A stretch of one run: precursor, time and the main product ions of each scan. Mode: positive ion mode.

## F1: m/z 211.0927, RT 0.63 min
- 86.092, 13
- 102.971, 16
- 108.081, 16
- 110.071, 15
- 120.079, 9
- 125.067, 10
- 141.977, 13
- 149.128, 12
- 154.072, 17
- 168.067, 100
- 169.071, 17
- 183.085, 30
- 184.086, 16
- 185.056, 7
- 192.075, 16
- 196.058, 36
- 197.067, 16

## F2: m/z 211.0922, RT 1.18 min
- 95.049, 19
- 106.018, 30
- 138.136, 33
- 141.061, 30
- 149.114, 21
- 155.056, 21
- 168.068, 100
- 171.962, 21
- 174.985, 20
- 181.074, 34
- 183.093, 69
- 184.097, 21
- 196.062, 83
- 197.063, 19

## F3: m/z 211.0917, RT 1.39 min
- 84.961, 12
- 115.974, 15
- 120.982, 10
- 154.065, 13
- 158.022, 11
- 167.083, 9
- 168.066, 100
- 169.074, 16
- 171.069, 7
- 174.984, 12
- 183.089, 53
- 184.097, 8
- 192.068, 9
- 196.065, 26
- 197.072, 19
- 198.077, 10

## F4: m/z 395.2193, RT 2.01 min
- 70.064, 46
- 110.073, 100
- 155.094, 69
- 156.090, 12
- 183.150, 12
- 207.113, 9
- 217.117, 39
- 221.102, 22
- 231.089, 9
- 248.116, 15
- 249.098, 38
- 266.125, 81
- 267.132, 18
- 296.160, 11
- 314.177, 11
- 322.174, 19
- 339.203, 14
- 345.170, 12

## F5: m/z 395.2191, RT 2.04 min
- 70.067, 11
- 110.073, 72
- 111.074, 15
- 122.072, 10
- 151.089, 9
- 155.095, 100
- 195.111, 13
- 199.115, 9
- 211.148, 11
- 217.116, 15
- 221.108, 18
- 249.097, 19
- 266.126, 65
- 267.124, 15
- 296.166, 14
- 314.171, 13
- 339.197, 11
- 363.186, 16

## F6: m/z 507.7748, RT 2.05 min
- 70.069, 22
- 110.075, 16
- 155.089, 19
- 181.098, 24
- 182.094, 16
- 183.153, 18
- 191.083, 18
- 199.106, 15
- 217.118, 100
- 237.111, 17
- 266.127, 40
- 314.174, 53
- 345.175, 19
- 346.158, 43
- 363.181, 52
- 473.225, 23
- 474.214, 36
- 476.260, 18

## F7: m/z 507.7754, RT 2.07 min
- 110.072, 21
- 155.096, 23
- 181.099, 13
- 191.082, 14
- 208.110, 16
- 209.093, 14
- 217.119, 100
- 235.120, 13
- 237.118, 15
- 266.128, 38
- 314.172, 56
- 345.168, 28
- 346.154, 27
- 363.178, 33
- 446.218, 12
- 473.227, 20
- 474.212, 24
- 491.240, 16

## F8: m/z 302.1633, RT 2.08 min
- 70.065, 46
- 72.080, 18
- 98.059, 15
- 119.049, 15
- 130.051, 33
- 136.076, 20
- 142.069, 14
- 147.077, 22
- 169.137, 28
- 179.115, 14
- 181.124, 14
- 197.124, 39
- 198.132, 11
- 227.103, 27
- 233.128, 100
- 234.121, 15
- 244.130, 55
- 261.128, 22

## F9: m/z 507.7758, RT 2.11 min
- 70.067, 28
- 159.097, 20
- 192.077, 18
- 208.111, 21
- 211.147, 19
- 213.128, 24
- 217.119, 100
- 235.129, 18
- 246.126, 21
- 266.123, 64
- 272.140, 19
- 314.172, 58
- 328.185, 25
- 345.160, 29
- 346.162, 29
- 363.173, 43
- 474.213, 41
- 491.236, 19

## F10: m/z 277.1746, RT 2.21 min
- 70.068, 60
- 84.047, 33
- 86.096, 39
- 98.061, 28
- 100.079, 22
- 130.053, 14
- 147.080, 11
- 169.136, 33
- 170.134, 9
- 183.148, 100
- 184.154, 13
- 194.118, 12
- 198.131, 14
- 211.144, 73
- 212.149, 9
- 227.100, 23
- 244.132, 33
- 264.207, 24

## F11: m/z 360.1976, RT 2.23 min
- 70.069, 5
- 102.033, 4
- 104.053, 8
- 116.068, 8
- 120.085, 11
- 132.108, 4
- 135.077, 5
- 183.141, 5
- 201.128, 5
- 213.122, 4
- 217.131, 34
- 219.156, 8
- 229.154, 100
- 230.156, 17
- 247.109, 10
- 263.134, 20
- 273.101, 6
- 303.126, 5

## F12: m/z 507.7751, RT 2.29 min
- 191.082, 30
- 208.113, 11
- 209.098, 20
- 213.123, 15
- 217.117, 100
- 218.125, 13
- 237.118, 16
- 249.095, 14
- 255.114, 18
- 266.122, 45
- 314.171, 56
- 318.153, 13
- 345.168, 11
- 346.153, 22
- 363.177, 31
- 474.206, 22
- 476.260, 16
- 491.236, 12

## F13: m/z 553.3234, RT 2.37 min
- 70.069, 9
- 167.085, 10
- 183.153, 22
- 184.107, 12
- 211.146, 29
- 212.107, 39
- 213.096, 10
- 229.155, 100
- 230.116, 97
- 244.130, 27
- 245.120, 10
- 283.136, 12
- 309.146, 28
- 325.187, 31
- 326.192, 12
- 329.190, 12
- 343.198, 11
- 440.258, 18

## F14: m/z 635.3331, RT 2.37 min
- 181.097, 9
- 183.149, 6
- 213.128, 6
- 217.124, 28
- 218.118, 6
- 244.127, 17
- 245.124, 6
- 267.122, 7
- 294.184, 13
- 296.165, 12
- 314.172, 100
- 315.173, 15
- 328.163, 6
- 334.074, 5
- 341.187, 28
- 391.234, 9
- 392.248, 5
- 419.236, 12

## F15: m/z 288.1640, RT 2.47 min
- 70.067, 22
- 83.062, 9
- 95.061, 9
- 101.031, 12
- 110.074, 100
- 116.070, 12
- 145.040, 9
- 178.136, 66
- 179.130, 10
- 180.148, 10
- 211.086, 11
- 213.081, 11
- 220.145, 10
- 223.156, 46
- 227.113, 11
- 229.140, 11
- 245.167, 10
- 251.142, 15

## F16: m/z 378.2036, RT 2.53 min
- 70.068, 31
- 86.095, 33
- 157.062, 43
- 167.084, 27
- 168.077, 12
- 175.072, 30
- 184.110, 17
- 195.075, 35
- 203.068, 42
- 212.101, 46
- 213.100, 12
- 221.130, 18
- 229.155, 100
- 239.139, 25
- 263.148, 15
- 300.120, 16
- 308.160, 14
- 309.143, 29

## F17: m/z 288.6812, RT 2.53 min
- 70.067, 11
- 84.082, 5
- 86.095, 5
- 93.044, 7
- 110.072, 100
- 111.078, 4
- 116.069, 6
- 120.084, 5
- 178.133, 46
- 183.147, 10
- 185.153, 4
- 196.082, 6
- 206.134, 4
- 223.156, 41
- 224.157, 7
- 233.137, 4
- 235.126, 5
- 251.147, 11

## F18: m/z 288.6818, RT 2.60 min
- 70.065, 9
- 86.098, 4
- 95.060, 7
- 110.073, 100
- 111.076, 5
- 116.071, 15
- 138.069, 3
- 155.093, 5
- 166.062, 4
- 178.134, 54
- 179.138, 15
- 181.110, 3
- 183.153, 3
- 206.129, 10
- 223.156, 72
- 224.163, 6
- 234.124, 3
- 251.149, 24

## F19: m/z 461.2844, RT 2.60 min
- 118.077, 4
- 126.058, 5
- 167.113, 9
- 169.133, 23
- 170.139, 8
- 184.166, 4
- 195.113, 6
- 197.127, 29
- 251.137, 6
- 263.139, 100
- 264.144, 14
- 319.214, 4
- 349.193, 5
- 360.192, 83
- 361.194, 15
- 364.219, 17
- 365.217, 5
- 401.900, 5

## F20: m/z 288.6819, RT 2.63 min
- 70.064, 19
- 86.096, 7
- 87.095, 3
- 95.061, 15
- 107.064, 3
- 110.073, 100
- 116.071, 17
- 136.012, 3
- 164.080, 4
- 166.062, 3
- 178.132, 52
- 179.131, 4
- 180.140, 9
- 206.128, 4
- 223.155, 63
- 224.157, 3
- 245.091, 3
- 251.151, 17

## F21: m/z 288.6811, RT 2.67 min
- 70.069, 16
- 83.062, 14
- 93.046, 12
- 110.073, 100
- 116.072, 29
- 121.039, 11
- 176.023, 11
- 178.133, 57
- 179.132, 23
- 180.140, 11
- 182.104, 11
- 223.157, 92
- 224.161, 19
- 236.105, 10
- 240.147, 13
- 251.149, 36
- 263.145, 10
- 263.238, 11

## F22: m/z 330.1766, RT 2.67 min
- 70.067, 51
- 72.082, 15
- 84.045, 20
- 102.057, 15
- 118.091, 22
- 120.082, 53
- 141.101, 91
- 152.092, 21
- 169.095, 63
- 172.046, 14
- 183.115, 24
- 199.120, 22
- 217.134, 100
- 228.109, 16
- 245.130, 46
- 270.163, 32
- 298.157, 60
- 299.158, 15

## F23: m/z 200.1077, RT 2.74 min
- 120.045, 7
- 125.005, 7
- 130.073, 6
- 140.955, 8
- 156.080, 26
- 157.086, 6
- 158.068, 7
- 159.067, 58
- 160.072, 24
- 168.082, 13
- 172.078, 37
- 173.093, 9
- 174.985, 6
- 176.972, 8
- 183.063, 11
- 184.076, 97
- 185.080, 32
- 200.107, 100

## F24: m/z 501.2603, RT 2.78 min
- 155.081, 22
- 183.149, 28
- 184.084, 16
- 188.125, 15
- 204.140, 18
- 205.146, 15
- 213.085, 51
- 217.131, 30
- 224.142, 15
- 230.114, 100
- 231.117, 34
- 233.125, 15
- 240.171, 21
- 245.142, 20
- 252.141, 21
- 301.192, 37
- 302.144, 21
- 337.223, 38

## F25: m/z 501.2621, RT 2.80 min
- 70.066, 17
- 120.082, 19
- 133.062, 10
- 136.076, 19
- 155.080, 40
- 183.149, 45
- 204.140, 10
- 213.087, 40
- 217.133, 29
- 229.096, 22
- 230.115, 100
- 231.117, 16
- 245.128, 19
- 252.135, 22
- 261.125, 31
- 301.194, 15
- 337.223, 32
- 365.219, 10

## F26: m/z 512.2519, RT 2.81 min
- 136.078, 100
- 147.048, 29
- 155.080, 45
- 217.136, 84
- 230.116, 51
- 233.118, 47
- 245.134, 41
- 261.125, 28
- 359.205, 89
- 373.220, 29
- 382.189, 69
- 387.213, 30
- 394.193, 66
- 394.688, 29
- 400.701, 28
- 502.259, 35
- 503.267, 40
- 506.261, 31

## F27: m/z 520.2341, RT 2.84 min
- 204.115, 11
- 212.087, 11
- 254.104, 11
- 272.136, 21
- 309.141, 11
- 319.157, 12
- 346.170, 12
- 371.142, 13
- 371.670, 15
- 372.679, 19
- 382.669, 15
- 391.687, 39
- 392.185, 31
- 394.201, 15
- 408.187, 13
- 430.198, 20
- 475.727, 100
- 476.220, 46

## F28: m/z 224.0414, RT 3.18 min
- 92.047, 3
- 120.046, 10
- 150.036, 3
- 151.038, 3
- 152.047, 14
- 153.047, 9
- 155.064, 4
- 170.054, 6
- 171.054, 4
- 178.035, 31
- 179.060, 100
- 180.064, 19
- 181.074, 7
- 197.060, 3
- 204.061, 3
- 207.058, 47
- 208.060, 4
- 224.043, 4

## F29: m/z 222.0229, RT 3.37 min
- 148.096, 4
- 152.048, 13
- 153.046, 9
- 156.967, 3
- 158.111, 4
- 170.067, 5
- 170.969, 5
- 171.048, 5
- 177.022, 5
- 178.937, 3
- 179.060, 100
- 180.054, 5
- 181.091, 3
- 197.075, 10
- 198.015, 4
- 198.078, 5
- 207.054, 43

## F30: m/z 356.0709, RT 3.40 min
- 159.025, 16
- 179.066, 18
- 180.069, 13
- 181.071, 19
- 207.055, 81
- 219.026, 17
- 220.912, 8
- 225.070, 67
- 237.035, 20
- 253.046, 23
- 255.044, 45
- 256.041, 7
- 262.052, 9
- 263.052, 10
- 273.056, 100
- 274.050, 8
- 281.016, 8
- 299.038, 13

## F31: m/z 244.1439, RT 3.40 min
- 116.049, 8
- 130.066, 14
- 144.047, 8
- 146.056, 23
- 158.061, 38
- 159.067, 100
- 160.076, 8
- 162.054, 19
- 172.078, 20
- 174.062, 21
- 175.056, 15
- 183.060, 8
- 184.107, 8
- 196.079, 16
- 198.092, 14
- 204.936, 8
- 212.111, 13
- 216.102, 13

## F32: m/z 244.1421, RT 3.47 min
- 92.059, 17
- 146.058, 40
- 156.074, 23
- 158.053, 55
- 159.069, 84
- 160.066, 49
- 170.053, 16
- 172.074, 43
- 175.060, 29
- 176.082, 20
- 183.069, 20
- 184.079, 100
- 185.080, 22
- 186.051, 26
- 198.095, 29
- 199.056, 19
- 202.090, 15
- 212.105, 20

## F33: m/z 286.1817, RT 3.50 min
- 159.068, 100
- 170.062, 22
- 172.079, 28
- 174.058, 25
- 176.080, 22
- 184.069, 53
- 185.084, 22
- 186.092, 39
- 188.070, 30
- 196.078, 26
- 198.091, 36
- 199.089, 24
- 202.090, 30
- 209.930, 25
- 212.923, 24
- 246.061, 24
- 270.185, 74
- 270.915, 27

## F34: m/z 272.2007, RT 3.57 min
- 144.044, 3
- 147.067, 3
- 158.061, 3
- 159.067, 37
- 160.082, 3
- 168.081, 3
- 172.080, 5
- 173.082, 5
- 175.066, 5
- 178.050, 3
- 184.076, 26
- 185.083, 18
- 186.087, 6
- 187.088, 4
- 198.092, 5
- 202.090, 3
- 270.186, 25
- 272.200, 100

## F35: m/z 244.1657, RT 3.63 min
- 77.042, 6
- 121.061, 6
- 131.077, 6
- 147.066, 13
- 159.069, 100
- 160.071, 14
- 162.046, 7
- 168.081, 6
- 172.076, 33
- 173.080, 8
- 174.063, 17
- 175.064, 23
- 176.066, 8
- 184.076, 22
- 185.083, 29
- 186.084, 14
- 224.995, 6
- 242.157, 24

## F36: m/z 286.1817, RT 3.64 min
- 144.051, 11
- 146.056, 28
- 147.066, 17
- 159.070, 88
- 160.072, 20
- 171.069, 20
- 172.075, 31
- 175.062, 54
- 184.075, 36
- 185.081, 28
- 188.073, 17
- 198.094, 45
- 212.108, 21
- 254.149, 11
- 268.178, 22
- 270.186, 63
- 271.177, 11
- 286.182, 100

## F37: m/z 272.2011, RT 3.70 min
- 84.961, 3
- 144.044, 3
- 147.058, 3
- 159.068, 53
- 160.075, 5
- 162.054, 5
- 168.080, 5
- 172.076, 29
- 173.074, 3
- 175.061, 4
- 184.077, 29
- 185.083, 25
- 186.086, 17
- 187.093, 4
- 199.102, 3
- 200.122, 3
- 270.187, 41
- 272.203, 100

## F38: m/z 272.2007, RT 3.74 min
- 146.063, 2
- 154.066, 2
- 159.068, 29
- 160.075, 9
- 161.074, 3
- 168.079, 5
- 172.077, 18
- 174.050, 2
- 175.063, 5
- 184.077, 31
- 185.082, 16
- 186.087, 3
- 188.071, 2
- 192.016, 2
- 198.096, 3
- 254.298, 2
- 270.187, 42
- 272.201, 100

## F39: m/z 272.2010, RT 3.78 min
- 132.072, 4
- 158.061, 3
- 159.068, 42
- 160.079, 4
- 168.079, 7
- 172.077, 19
- 173.086, 4
- 174.084, 4
- 175.067, 4
- 183.061, 4
- 184.076, 36
- 185.082, 29
- 186.088, 7
- 187.097, 3
- 194.968, 3
- 199.098, 4
- 270.186, 48
- 272.202, 100

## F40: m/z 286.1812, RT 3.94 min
- 130.065, 11
- 145.055, 8
- 146.061, 9
- 154.060, 9
- 158.057, 14
- 159.070, 58
- 162.059, 26
- 172.075, 13
- 175.063, 34
- 176.075, 18
- 184.075, 53
- 185.080, 12
- 186.087, 18
- 198.092, 37
- 201.079, 10
- 240.141, 14
- 284.198, 10
- 286.182, 100

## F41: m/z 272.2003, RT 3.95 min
- 158.063, 3
- 159.069, 53
- 160.069, 4
- 168.077, 5
- 172.077, 17
- 173.081, 5
- 174.081, 3
- 175.061, 5
- 176.904, 2
- 183.071, 3
- 184.075, 20
- 185.081, 15
- 185.909, 2
- 186.082, 7
- 198.094, 5
- 199.093, 3
- 270.185, 44
- 272.202, 100

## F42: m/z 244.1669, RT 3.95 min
- 145.048, 10
- 159.069, 23
- 160.061, 9
- 164.907, 8
- 172.081, 21
- 173.076, 13
- 175.065, 6
- 178.110, 8
- 181.074, 5
- 186.061, 22
- 187.058, 10
- 188.067, 11
- 199.102, 5
- 200.255, 6
- 242.151, 3
- 244.170, 100

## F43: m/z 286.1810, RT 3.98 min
- 146.062, 16
- 147.072, 11
- 158.058, 8
- 159.068, 52
- 160.072, 15
- 162.058, 9
- 172.075, 24
- 173.082, 8
- 175.062, 42
- 176.069, 11
- 184.076, 23
- 186.062, 33
- 198.092, 53
- 199.094, 12
- 226.114, 8
- 240.132, 7
- 284.198, 11
- 286.182, 100

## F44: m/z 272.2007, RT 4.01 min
- 158.060, 2
- 159.069, 40
- 160.074, 10
- 162.055, 3
- 168.081, 5
- 170.058, 1
- 172.076, 21
- 173.081, 4
- 175.060, 4
- 184.077, 33
- 185.083, 18
- 186.090, 10
- 187.093, 1
- 188.065, 2
- 198.091, 4
- 214.118, 1
- 270.187, 38
- 272.202, 100

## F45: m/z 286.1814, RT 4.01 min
- 159.069, 45
- 160.077, 8
- 162.060, 9
- 172.079, 25
- 174.052, 9
- 175.063, 32
- 176.071, 7
- 184.076, 21
- 185.086, 10
- 186.084, 10
- 188.070, 8
- 198.090, 30
- 200.094, 7
- 202.085, 7
- 212.102, 7
- 270.192, 8
- 284.199, 7
- 286.179, 100

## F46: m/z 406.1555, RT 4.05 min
- 105.068, 100
- 121.064, 35
- 124.009, 39
- 147.004, 30
- 155.000, 33
- 162.046, 49
- 166.038, 90
- 167.047, 30
- 171.053, 34
- 172.071, 35
- 184.080, 34
- 185.154, 34
- 221.035, 50
- 228.990, 31
- 257.014, 32
- 286.083, 35
- 291.046, 36
- 305.072, 30

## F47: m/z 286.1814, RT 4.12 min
- 146.062, 9
- 156.083, 9
- 158.061, 24
- 159.068, 55
- 160.073, 13
- 162.055, 23
- 172.076, 11
- 175.060, 41
- 176.071, 8
- 183.068, 13
- 184.076, 38
- 185.083, 9
- 186.083, 23
- 188.076, 8
- 198.091, 37
- 212.105, 11
- 240.140, 8
- 286.182, 100

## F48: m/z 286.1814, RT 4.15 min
- 130.064, 8
- 146.059, 7
- 158.058, 12
- 159.068, 56
- 162.056, 24
- 172.076, 20
- 174.053, 8
- 175.062, 24
- 183.068, 20
- 184.076, 33
- 185.081, 10
- 186.060, 13
- 188.071, 15
- 198.093, 43
- 199.092, 18
- 212.105, 7
- 240.141, 7
- 286.181, 100

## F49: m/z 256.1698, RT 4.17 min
- 130.063, 11
- 146.058, 19
- 147.070, 26
- 158.062, 11
- 159.070, 52
- 160.073, 15
- 168.092, 11
- 172.075, 22
- 175.062, 100
- 184.077, 94
- 185.082, 47
- 186.055, 91
- 188.070, 20
- 198.095, 13
- 199.096, 13
- 220.051, 9
- 252.947, 14
- 256.169, 74

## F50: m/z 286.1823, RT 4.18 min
- 156.080, 9
- 158.061, 10
- 159.067, 50
- 160.072, 13
- 162.055, 27
- 172.076, 19
- 174.056, 10
- 175.063, 20
- 183.071, 16
- 184.075, 45
- 185.080, 12
- 186.065, 16
- 188.071, 14
- 198.091, 58
- 199.098, 10
- 212.109, 14
- 226.121, 9
- 286.182, 100

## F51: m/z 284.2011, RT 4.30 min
- 130.066, 15
- 146.058, 19
- 158.060, 44
- 159.068, 79
- 160.075, 22
- 162.055, 42
- 172.076, 31
- 174.054, 20
- 183.069, 33
- 184.076, 100
- 185.082, 20
- 186.062, 30
- 188.069, 17
- 198.091, 83
- 199.099, 21
- 212.112, 24
- 268.171, 23
- 284.202, 44

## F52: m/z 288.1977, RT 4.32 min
- 146.061, 4
- 158.062, 9
- 159.068, 44
- 160.074, 6
- 162.055, 16
- 172.077, 11
- 175.063, 16
- 176.071, 5
- 183.070, 5
- 184.076, 15
- 185.080, 5
- 186.086, 10
- 188.070, 5
- 198.091, 16
- 240.139, 3
- 270.186, 3
- 286.181, 31
- 288.197, 100

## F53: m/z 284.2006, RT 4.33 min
- 158.062, 38
- 159.068, 74
- 160.074, 21
- 162.054, 19
- 172.076, 31
- 174.057, 12
- 175.061, 37
- 183.069, 46
- 184.076, 88
- 185.085, 46
- 186.058, 38
- 188.070, 12
- 198.091, 100
- 199.098, 17
- 200.072, 11
- 212.104, 20
- 240.139, 13
- 284.198, 18

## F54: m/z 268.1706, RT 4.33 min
- 154.068, 1
- 158.060, 2
- 159.068, 32
- 160.076, 2
- 167.074, 2
- 168.080, 10
- 169.091, 1
- 172.075, 16
- 173.081, 3
- 183.069, 1
- 184.076, 100
- 185.084, 55
- 186.090, 12
- 198.092, 5
- 199.098, 2
- 200.104, 2
- 210.091, 1
- 212.101, 1

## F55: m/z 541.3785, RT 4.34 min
- 159.068, 4
- 186.091, 2
- 220.921, 2
- 258.144, 3
- 262.122, 2
- 270.186, 100
- 271.189, 32
- 272.201, 94
- 273.204, 13
- 286.190, 2
- 290.063, 2
- 342.326, 2
- 343.200, 2
- 368.972, 2
- 385.373, 2
- 388.834, 2
- 498.487, 2
- 521.314, 2

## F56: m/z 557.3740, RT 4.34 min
- 157.054, 6
- 168.007, 7
- 184.075, 6
- 264.138, 5
- 270.186, 98
- 270.301, 9
- 271.192, 14
- 272.203, 100
- 273.217, 8
- 284.204, 7
- 286.180, 88
- 287.187, 16
- 288.195, 72
- 289.197, 13
- 338.281, 6
- 391.238, 6
- 494.326, 6
- 528.821, 7

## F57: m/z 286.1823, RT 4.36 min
- 156.081, 6
- 158.060, 14
- 159.069, 52
- 160.074, 8
- 162.055, 21
- 172.075, 16
- 175.063, 10
- 176.072, 6
- 183.068, 16
- 184.076, 43
- 185.082, 14
- 188.070, 5
- 198.092, 55
- 199.096, 9
- 212.108, 7
- 226.123, 6
- 240.138, 8
- 286.182, 100

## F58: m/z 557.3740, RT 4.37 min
- 146.061, 5
- 159.068, 5
- 162.057, 3
- 172.077, 3
- 186.052, 3
- 198.093, 3
- 248.084, 3
- 269.003, 3
- 270.186, 99
- 271.190, 18
- 272.202, 50
- 273.206, 12
- 286.182, 100
- 287.183, 16
- 288.191, 22
- 289.198, 10
- 289.944, 3
- 325.348, 3

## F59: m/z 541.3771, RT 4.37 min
- 153.907, 2
- 160.073, 2
- 172.079, 2
- 210.910, 3
- 227.094, 4
- 260.163, 2
- 263.114, 2
- 270.044, 2
- 270.187, 100
- 271.190, 25
- 272.200, 59
- 273.200, 9
- 286.172, 12
- 304.070, 3
- 311.832, 3
- 438.183, 2
- 486.155, 2
- 522.551, 2

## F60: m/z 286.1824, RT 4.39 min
- 158.061, 12
- 159.068, 84
- 160.072, 9
- 162.055, 27
- 172.077, 28
- 174.056, 6
- 175.062, 25
- 176.068, 10
- 183.068, 13
- 184.076, 39
- 185.083, 17
- 186.085, 21
- 188.072, 11
- 198.092, 36
- 199.095, 8
- 200.101, 7
- 240.142, 7
- 286.182, 100

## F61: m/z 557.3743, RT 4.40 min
- 186.091, 6
- 241.156, 5
- 270.186, 100
- 271.190, 17
- 272.202, 82
- 273.209, 18
- 274.177, 5
- 274.938, 5
- 284.202, 9
- 286.178, 78
- 287.172, 10
- 288.198, 43
- 289.198, 17
- 290.199, 6
- 295.221, 5
- 298.218, 6
- 326.211, 6
- 555.339, 5

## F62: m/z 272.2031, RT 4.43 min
- 130.066, 1
- 147.069, 2
- 158.059, 2
- 159.069, 36
- 160.072, 7
- 168.081, 6
- 170.063, 1
- 172.077, 23
- 173.081, 4
- 175.063, 6
- 184.076, 36
- 185.083, 19
- 186.088, 8
- 187.093, 1
- 188.070, 2
- 198.093, 3
- 270.187, 41
- 272.202, 100

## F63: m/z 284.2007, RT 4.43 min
- 146.060, 23
- 147.070, 17
- 159.068, 70
- 160.072, 32
- 162.056, 16
- 172.078, 48
- 175.060, 52
- 183.068, 18
- 184.076, 37
- 185.083, 19
- 186.055, 83
- 188.072, 32
- 189.078, 27
- 198.091, 67
- 199.094, 28
- 212.106, 17
- 268.174, 17
- 284.201, 100

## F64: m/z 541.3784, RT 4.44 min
- 184.075, 1
- 185.087, 3
- 186.100, 1
- 198.086, 1
- 204.936, 1
- 224.947, 2
- 267.283, 1
- 270.185, 100
- 271.188, 9
- 272.062, 1
- 272.201, 57
- 273.204, 14
- 274.212, 1
- 277.235, 1
- 336.888, 2
- 374.280, 1
- 441.498, 1
- 481.919, 1

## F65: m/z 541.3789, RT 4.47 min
- 185.082, 2
- 186.087, 1
- 270.186, 73
- 271.189, 18
- 272.202, 100
- 273.204, 17

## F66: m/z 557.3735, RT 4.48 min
- 159.055, 2
- 160.061, 3
- 185.084, 4
- 199.173, 2
- 214.134, 3
- 227.093, 4
- 270.184, 56
- 271.190, 8
- 272.202, 100
- 273.197, 16
- 284.199, 18
- 285.202, 7
- 286.184, 7
- 287.190, 3
- 288.199, 59
- 289.203, 9
- 334.086, 3
- 370.675, 5

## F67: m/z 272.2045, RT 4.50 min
- 130.067, 1
- 145.055, 1
- 158.061, 1
- 159.070, 24
- 160.072, 5
- 168.083, 1
- 172.077, 17
- 173.082, 4
- 175.063, 1
- 184.077, 9
- 185.084, 6
- 186.090, 3
- 188.072, 1
- 198.091, 1
- 270.187, 10
- 272.204, 100

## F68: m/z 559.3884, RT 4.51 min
- 159.067, 2
- 162.054, 2
- 185.082, 2
- 186.083, 1
- 270.184, 35
- 271.193, 5
- 272.202, 87
- 273.204, 17
- 273.930, 2
- 274.201, 2
- 275.178, 2
- 279.149, 3
- 286.176, 2
- 288.198, 100
- 289.198, 17
- 290.197, 2
- 298.218, 2
- 372.420, 3

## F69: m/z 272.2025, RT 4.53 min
- 146.059, 1
- 158.065, 1
- 159.069, 30
- 160.074, 3
- 168.080, 4
- 169.082, 1
- 172.077, 14
- 173.081, 4
- 174.087, 1
- 175.062, 8
- 184.076, 26
- 185.083, 12
- 186.089, 5
- 198.091, 1
- 200.102, 1
- 214.119, 1
- 270.187, 26
- 272.202, 100

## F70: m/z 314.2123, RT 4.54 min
- 158.061, 11
- 159.068, 52
- 160.070, 10
- 162.054, 12
- 172.076, 35
- 173.078, 8
- 175.065, 9
- 176.070, 9
- 184.075, 26
- 185.082, 11
- 186.089, 7
- 188.069, 9
- 196.077, 7
- 198.092, 15
- 202.084, 8
- 212.110, 9
- 296.200, 12
- 314.214, 100

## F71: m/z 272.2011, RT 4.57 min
- 130.059, 2
- 145.050, 2
- 147.068, 5
- 159.069, 32
- 160.072, 9
- 168.081, 3
- 169.084, 2
- 172.076, 23
- 173.081, 6
- 175.063, 10
- 184.076, 28
- 185.083, 17
- 186.077, 3
- 188.068, 5
- 198.094, 4
- 270.187, 31
- 270.315, 2
- 272.201, 100

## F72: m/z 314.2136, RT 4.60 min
- 158.061, 13
- 159.068, 40
- 160.076, 9
- 162.053, 6
- 172.077, 16
- 174.055, 6
- 175.063, 15
- 176.069, 5
- 184.075, 13
- 185.081, 4
- 186.087, 6
- 188.072, 9
- 198.092, 10
- 202.088, 5
- 216.097, 7
- 227.093, 4
- 296.208, 7
- 314.213, 100

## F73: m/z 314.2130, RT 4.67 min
- 158.061, 10
- 159.068, 47
- 160.077, 9
- 162.055, 8
- 172.077, 20
- 174.059, 9
- 175.064, 11
- 176.072, 8
- 183.070, 11
- 184.077, 46
- 185.082, 14
- 186.086, 6
- 188.072, 14
- 198.091, 11
- 210.093, 7
- 296.205, 11
- 312.199, 13
- 314.212, 100

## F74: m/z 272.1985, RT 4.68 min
- 130.072, 4
- 146.073, 3
- 147.058, 5
- 158.062, 8
- 159.071, 31
- 160.068, 3
- 168.081, 5
- 172.076, 18
- 173.077, 6
- 175.066, 10
- 184.078, 21
- 185.082, 12
- 186.064, 8
- 188.073, 6
- 200.074, 5
- 214.093, 4
- 270.186, 44
- 272.202, 100

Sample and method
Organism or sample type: Pseudomonas aeruginosa
MS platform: microTOF LC
Sample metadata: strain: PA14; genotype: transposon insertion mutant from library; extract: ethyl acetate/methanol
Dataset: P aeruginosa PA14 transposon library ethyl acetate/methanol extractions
